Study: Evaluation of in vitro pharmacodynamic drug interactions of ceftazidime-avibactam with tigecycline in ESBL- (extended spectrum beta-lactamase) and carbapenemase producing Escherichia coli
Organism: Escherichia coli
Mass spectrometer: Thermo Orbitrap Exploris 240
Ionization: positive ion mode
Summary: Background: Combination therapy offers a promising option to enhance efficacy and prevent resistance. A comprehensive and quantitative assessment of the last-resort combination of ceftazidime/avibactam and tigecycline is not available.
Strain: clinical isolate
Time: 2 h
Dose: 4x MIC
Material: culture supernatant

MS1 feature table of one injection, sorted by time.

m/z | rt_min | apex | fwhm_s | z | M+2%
162.1151 | 7.06 | 1.2e6 | 7 | - | -
187.1077 | 7.07 | 3.2e6 | 23 | 1 | -
281.1606 | 7.07 | 3.2e6 | 8 | 1 | -
409.2056 | 7.07 | 1.7e6 | 14 | 1 | -
246.1447 | 7.07 | 1.5e6 | 6 | - | -
509.2603 | 7.07 | 1.5e6 | 6 | 1 | -
599.3391 | 7.07 | 1.1e6 | 12 | - | -
491.2530 | 7.07 | 8.3e5 | 7 | - | -
229.1428 | 7.07 | 7.2e5 | 7 | - | -
374.1921 | 7.07 | 7.0e5 | 6 | - | -
378.1692 | 7.09 | 4.2e6 | 6 | 1 | -
267.1338 | 7.09 | 1.9e6 | 6 | 1 | -
507.2445 | 7.09 | 1.6e6 | 30 | - | -
443.2610 | 7.09 | 7.2e5 | 4 | - | -
317.1817 | 7.09 | 7.1e5 | 6 | - | -
446.1897 | 7.09 | 6.3e5 | 5 | 1 | -
382.1972 | 7.10 | 5.0e6 | 8 | 1 | -
116.0737 | 7.10 | 2.0e6 | 4 | - | -
459.2557 | 7.10 | 6.9e5 | 6 | 1 | -
217.1182 | 7.12 | 1.3e6 | 19 | 1 | -
302.1821 | 7.12 | 1.2e6 | 6 | - | -
417.1801 | 7.12 | 7.7e5 | 6 | - | -
104.0528 | 7.13 | 2.3e6 | 6 | - | -
527.2819 | 7.13 | 1.4e6 | 23 | - | -
477.2373 | 7.13 | 1.0e6 | 10 | 1 | -
566.2929 | 7.13 | 9.7e5 | 8 | 1 | -
470.2605 | 7.13 | 8.6e5 | 6 | - | -
339.1661 | 7.13 | 7.6e5 | 8 | - | -
334.1970 | 7.13 | 6.7e5 | 6 | - | -
272.1968 | 7.15 | 8.2e6 | 6 | 1 | -
399.2349 | 7.15 | 6.0e6 | 6 | 1 | -
358.1608 | 7.15 | 2.5e6 | 5 | 1 | -
496.2874 | 7.15 | 1.9e6 | 9 | 1 | -
173.0920 | 7.15 | 1.1e6 | 6 | - | -
371.2287 | 7.17 | 1.5e6 | 6 | 1 | -
356.1451 | 7.17 | 1.2e6 | 6 | - | -
513.2816 | 7.18 | 4.0e6 | 10 | 1 | -
116.0682 | 7.18 | 1.5e6 | 13 | - | -
230.0923 | 7.18 | 1.3e6 | 12 | 1 | -
313.1216 | 7.18 | 1.3e6 | 7 | - | -
